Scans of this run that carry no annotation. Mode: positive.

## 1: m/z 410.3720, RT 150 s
57.071, 62 | 59.062, 438 | 71.092, 34 | 113.137, 74 | 115.074, 71 | 149.023, 1000 | 167.034, 177 | 261.148, 217 | 279.160, 54 | 321.212, 83 | 328.226, 107 | 336.180, 49 | 393.229, 374 | 410.372, 719

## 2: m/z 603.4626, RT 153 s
321.211, 1000 | 339.221, 156 | 603.465, 668

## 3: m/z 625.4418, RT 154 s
59.062, 9 | 104.108, 18 | 343.202, 112 | 525.371, 11 | 563.313, 9 | 565.418, 6 | 617.457, 11 | 617.486, 19 | 625.448, 1000

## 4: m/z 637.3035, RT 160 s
337.024, 79 | 393.086, 85 | 469.116, 50 | 525.178, 248 | 581.240, 744 | 637.302, 1000

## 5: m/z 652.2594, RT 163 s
59.062, 30 | 184.077, 485 | 295.186, 204 | 322.204, 214 | 530.208, 183 | 579.223, 430 | 635.294, 1000 | 637.312, 100

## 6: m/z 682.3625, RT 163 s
525.178, 24 | 581.244, 117 | 637.301, 250 | 682.360, 1000

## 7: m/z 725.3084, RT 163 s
88.076, 228 | 116.972, 127 | 119.090, 75 | 195.036, 1000 | 581.212, 47 | 581.241, 224 | 581.261, 47 | 637.303, 878 | 638.307, 74 | 657.312, 75 | 659.284, 125 | 695.312, 274 | 725.315, 360

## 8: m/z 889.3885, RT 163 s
59.063, 61 | 195.036, 281 | 253.089, 1000 | 695.355, 255 | 889.389, 165

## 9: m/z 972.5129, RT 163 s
581.240, 153 | 637.304, 1000 | 654.330, 236

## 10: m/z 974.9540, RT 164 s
581.242, 166 | 637.302, 1000 | 638.310, 99 | 639.311, 68 | 640.307, 37 | 654.331, 111 | 655.324, 31 | 659.281, 736 | 966.445, 40 | 974.958, 413

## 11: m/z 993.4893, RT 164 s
581.239, 140 | 637.298, 1000 | 638.307, 360 | 654.325, 174 | 655.331, 84 | 661.285, 41 | 662.292, 50 | 695.356, 628 | 696.359, 301 | 993.494, 75

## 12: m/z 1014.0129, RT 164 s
353.266, 401 | 376.322, 117 | 377.318, 109 | 581.244, 140 | 637.299, 1000 | 638.308, 341 | 654.334, 205 | 655.332, 110 | 683.557, 121 | 695.358, 379 | 696.368, 142 | 736.406, 821 | 737.403, 414 | 1014.019, 364

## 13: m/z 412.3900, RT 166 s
59.062, 832 | 100.112, 35 | 217.020, 139 | 218.022, 93 | 232.984, 32 | 352.145, 26 | 353.265, 471 | 377.319, 54 | 395.353, 42 | 412.387, 1000

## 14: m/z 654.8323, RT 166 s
337.024, 61 | 393.086, 59 | 469.118, 31 | 525.180, 175 | 526.184, 37 | 581.242, 589 | 582.246, 165 | 637.304, 1000 | 638.308, 469

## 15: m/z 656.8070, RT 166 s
525.183, 40 | 526.182, 46 | 527.186, 82 | 581.241, 94 | 582.245, 103 | 583.246, 378 | 584.248, 36 | 637.303, 196 | 638.305, 42 | 639.310, 1000 | 640.313, 110 | 656.812, 51

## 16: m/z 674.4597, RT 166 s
267.122, 235 | 323.186, 349 | 379.251, 40 | 415.175, 171 | 433.183, 219 | 471.235, 198 | 489.248, 327 | 527.297, 420 | 545.311, 534 | 583.356, 63 | 601.372, 283 | 639.434, 71 | 657.431, 179 | 674.460, 1000

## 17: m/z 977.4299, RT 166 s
639.304, 68 | 659.291, 1000 | 660.288, 102 | 661.270, 61 | 677.278, 31 | 977.434, 717

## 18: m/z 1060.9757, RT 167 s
195.035, 277 | 534.366, 73 | 581.233, 233 | 637.304, 1000 | 637.336, 128 | 638.307, 69 | 654.328, 256 | 831.299, 59 | 831.333, 650 | 831.394, 32 | 1060.973, 174

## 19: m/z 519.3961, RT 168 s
237.098, 9 | 239.161, 282 | 303.234, 122 | 484.387, 26 | 519.401, 1000

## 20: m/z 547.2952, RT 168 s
217.018, 1000 | 353.264, 69 | 488.284, 37 | 547.294, 303

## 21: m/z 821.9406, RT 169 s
353.265, 106 | 581.247, 146 | 637.303, 815 | 638.299, 35 | 654.328, 222 | 656.804, 262 | 659.286, 1000 | 821.948, 93

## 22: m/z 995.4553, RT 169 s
638.285, 86 | 659.285, 1000 | 659.322, 58 | 675.267, 118 | 695.352, 115 | 695.374, 60

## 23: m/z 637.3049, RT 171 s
337.022, 46 | 393.085, 60 | 469.115, 33 | 525.178, 175 | 581.240, 562 | 637.302, 1000

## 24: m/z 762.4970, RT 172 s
295.194, 136 | 313.208, 39 | 369.232, 79 | 387.243, 39 | 432.226, 607 | 450.235, 38 | 607.449, 25 | 626.469, 28 | 699.503, 65 | 700.512, 62 | 762.500, 1000

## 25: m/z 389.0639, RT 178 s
116.969, 267 | 134.978, 37 | 195.036, 1000 | 371.055, 199 | 389.063, 64

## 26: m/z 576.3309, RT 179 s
119.085, 431 | 133.064, 97 | 147.116, 79 | 184.072, 61 | 243.101, 36 | 263.127, 144 | 307.121, 71 | 397.200, 87 | 411.170, 49 | 531.271, 1000 | 558.453, 144 | 558.473, 67 | 559.304, 260 | 576.329, 473

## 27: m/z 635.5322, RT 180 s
59.063, 148 | 195.038, 21 | 337.209, 17 | 353.201, 17 | 355.215, 210 | 373.223, 100 | 379.288, 18 | 441.354, 40 | 553.258, 55 | 555.465, 32 | 575.219, 38 | 575.361, 45 | 618.463, 22 | 635.533, 1000

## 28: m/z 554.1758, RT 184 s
73.048, 38 | 207.031, 98 | 223.063, 290 | 225.043, 33 | 266.999, 185 | 281.051, 215 | 285.011, 34 | 297.083, 64 | 341.014, 36 | 355.070, 760 | 371.101, 1000 | 519.143, 41 | 537.147, 114 | 554.174, 223

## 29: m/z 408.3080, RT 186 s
81.020, 124 | 94.027, 52 | 164.104, 56 | 178.121, 75 | 192.136, 58 | 206.151, 89 | 220.167, 62 | 221.175, 618 | 248.162, 63 | 250.178, 1000 | 266.173, 381 | 362.303, 198 | 406.294, 213 | 408.308, 771

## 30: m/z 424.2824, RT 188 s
89.063, 42 | 96.994, 33 | 128.955, 50 | 133.084, 77 | 149.025, 223 | 153.006, 41 | 237.147, 599 | 237.169, 51 | 239.149, 362 | 266.154, 135 | 407.324, 67 | 407.343, 168 | 422.273, 193 | 424.284, 1000

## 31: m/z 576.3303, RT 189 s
119.085, 389 | 133.066, 52 | 195.039, 37 | 263.128, 116 | 307.116, 71 | 379.286, 40 | 397.205, 115 | 404.362, 45 | 411.175, 121 | 496.421, 60 | 531.273, 1000 | 558.457, 255 | 559.308, 53 | 576.333, 567

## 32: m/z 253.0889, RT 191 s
59.063, 413 | 116.968, 667 | 134.978, 79 | 195.036, 1000 | 253.089, 119

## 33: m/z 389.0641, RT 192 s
116.968, 264 | 134.980, 41 | 195.036, 1000 | 371.054, 222 | 389.065, 78

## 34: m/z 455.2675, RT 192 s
59.063, 33 | 321.211, 1000 | 335.213, 54 | 339.221, 188 | 377.251, 38 | 395.242, 189 | 395.261, 102 | 396.254, 39 | 455.268, 704

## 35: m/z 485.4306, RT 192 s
100.112, 464 | 195.039, 202 | 323.224, 54 | 324.234, 310 | 485.426, 1000

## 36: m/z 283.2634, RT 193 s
59.066, 107 | 102.972, 253 | 114.962, 1000 | 121.100, 263 | 135.116, 139 | 149.131, 183 | 171.023, 488 | 177.166, 146 | 223.020, 119 | 227.081, 135 | 227.090, 294 | 247.249, 219 | 265.252, 179 | 283.261, 690

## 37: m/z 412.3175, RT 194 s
89.063, 104 | 100.113, 120 | 107.072, 156 | 217.019, 1000 | 218.021, 982 | 232.985, 203 | 275.258, 799 | 293.006, 192 | 311.018, 179 | 352.032, 83 | 352.312, 280 | 395.287, 152 | 395.350, 152 | 412.318, 417

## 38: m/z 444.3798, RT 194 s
59.063, 645 | 100.113, 157 | 250.182, 19 | 309.208, 106 | 310.212, 271 | 323.228, 141 | 324.230, 486 | 327.221, 21 | 328.230, 60 | 341.237, 28 | 342.240, 92 | 384.253, 198 | 444.379, 1000

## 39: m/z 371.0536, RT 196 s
59.062, 176 | 116.969, 437 | 134.976, 60 | 184.854, 67 | 195.037, 877 | 232.987, 65 | 267.000, 75 | 268.265, 149 | 268.948, 104 | 310.993, 61 | 311.002, 58 | 329.010, 175 | 353.065, 56 | 371.057, 1000

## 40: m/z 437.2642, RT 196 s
59.063, 627 | 59.073, 87 | 116.970, 28 | 149.025, 52 | 195.032, 36 | 201.038, 61 | 256.961, 279 | 338.193, 194 | 377.063, 50 | 396.250, 34 | 402.351, 34 | 414.255, 105 | 420.320, 70 | 437.259, 1000

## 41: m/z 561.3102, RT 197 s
217.018, 1000 | 367.283, 122 | 561.311, 287

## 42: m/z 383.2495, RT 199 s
323.225, 1000 | 324.225, 44 | 341.236, 272 | 383.255, 269

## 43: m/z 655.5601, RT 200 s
59.063, 129 | 338.017, 57 | 525.176, 42 | 581.243, 60 | 582.244, 298 | 597.445, 72 | 638.307, 987 | 655.556, 1000

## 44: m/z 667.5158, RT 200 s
309.209, 144 | 323.226, 390 | 327.219, 73 | 341.239, 99 | 359.243, 17 | 383.244, 40 | 383.269, 31 | 473.358, 18 | 607.493, 295 | 625.496, 18 | 625.521, 14 | 667.514, 1000

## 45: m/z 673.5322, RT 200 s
329.242, 1000 | 367.280, 143 | 389.261, 64 | 673.535, 560

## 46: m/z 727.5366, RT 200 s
309.209, 112 | 323.227, 147 | 327.223, 46 | 341.232, 38 | 383.254, 104 | 443.267, 202 | 607.492, 202 | 667.514, 1000 | 668.515, 34 | 727.541, 93

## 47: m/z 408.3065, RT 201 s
81.020, 192 | 94.028, 71 | 164.106, 97 | 178.120, 89 | 192.135, 62 | 206.152, 125 | 220.168, 95 | 221.175, 846 | 248.163, 54 | 250.178, 1000 | 266.174, 276 | 294.168, 78 | 362.304, 256 | 408.309, 529

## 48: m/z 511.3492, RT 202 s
59.062, 162 | 104.112, 22 | 184.074, 45 | 195.032, 23 | 214.951, 8 | 217.020, 63 | 368.289, 48 | 390.970, 78 | 390.993, 12 | 451.227, 13 | 511.356, 1000

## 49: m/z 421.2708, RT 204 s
112.998, 125 | 169.026, 1000 | 257.008, 65 | 275.012, 50 | 300.996, 123 | 421.276, 691

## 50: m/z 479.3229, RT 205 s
59.063, 474 | 100.113, 20 | 195.029, 37 | 323.224, 36 | 358.955, 63 | 419.056, 54 | 479.322, 1000

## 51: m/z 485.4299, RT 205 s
83.089, 129 | 100.114, 1000 | 195.039, 104 | 298.307, 37 | 323.222, 125 | 323.235, 111 | 324.226, 231 | 364.962, 82 | 384.254, 84 | 450.394, 91 | 485.434, 843

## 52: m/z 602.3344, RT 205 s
81.020, 98 | 150.091, 91 | 206.151, 196 | 217.016, 1000 | 221.176, 646 | 248.154, 59 | 250.179, 563 | 266.162, 69 | 266.179, 111 | 362.309, 236 | 408.312, 915 | 482.216, 82 | 602.341, 828

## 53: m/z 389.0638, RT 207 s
116.968, 265 | 134.978, 42 | 195.036, 1000 | 371.055, 228 | 389.065, 68

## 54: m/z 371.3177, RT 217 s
59.063, 160 | 116.968, 354 | 129.051, 36 | 134.977, 42 | 184.856, 53 | 195.035, 1000 | 268.256, 36 | 268.948, 74 | 309.276, 38 | 310.996, 72 | 311.012, 43 | 329.009, 216 | 353.040, 80 | 353.312, 31

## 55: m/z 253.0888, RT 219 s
59.063, 418 | 88.936, 30 | 116.968, 682 | 134.978, 46 | 195.036, 1000 | 253.090, 115

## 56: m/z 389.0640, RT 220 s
116.968, 251 | 134.979, 38 | 195.036, 1000 | 371.055, 212 | 389.064, 68

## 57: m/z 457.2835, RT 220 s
232.986, 27 | 314.984, 39 | 323.226, 886 | 341.237, 209 | 396.982, 38 | 397.262, 165 | 399.278, 32 | 415.270, 35 | 457.282, 1000

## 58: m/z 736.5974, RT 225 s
267.267, 99 | 268.271, 92 | 341.303, 438 | 342.307, 573 | 343.310, 328 | 359.315, 568 | 360.318, 884 | 361.320, 533 | 376.341, 314 | 377.345, 530 | 378.289, 882 | 378.347, 326 | 557.442, 1000 | 736.596, 162

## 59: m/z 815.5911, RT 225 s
323.224, 214 | 341.236, 55 | 397.263, 100 | 415.272, 64 | 457.282, 1000 | 663.524, 84 | 681.529, 103 | 755.565, 369 | 815.588, 833

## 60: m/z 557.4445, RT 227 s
223.048, 40 | 245.159, 99 | 323.226, 198 | 341.236, 50 | 378.289, 1000 | 415.272, 113 | 557.444, 756

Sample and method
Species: Homo sapiens
Method: positive mode QTOF
Material: fasted plasma
Clinical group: healthy control
Data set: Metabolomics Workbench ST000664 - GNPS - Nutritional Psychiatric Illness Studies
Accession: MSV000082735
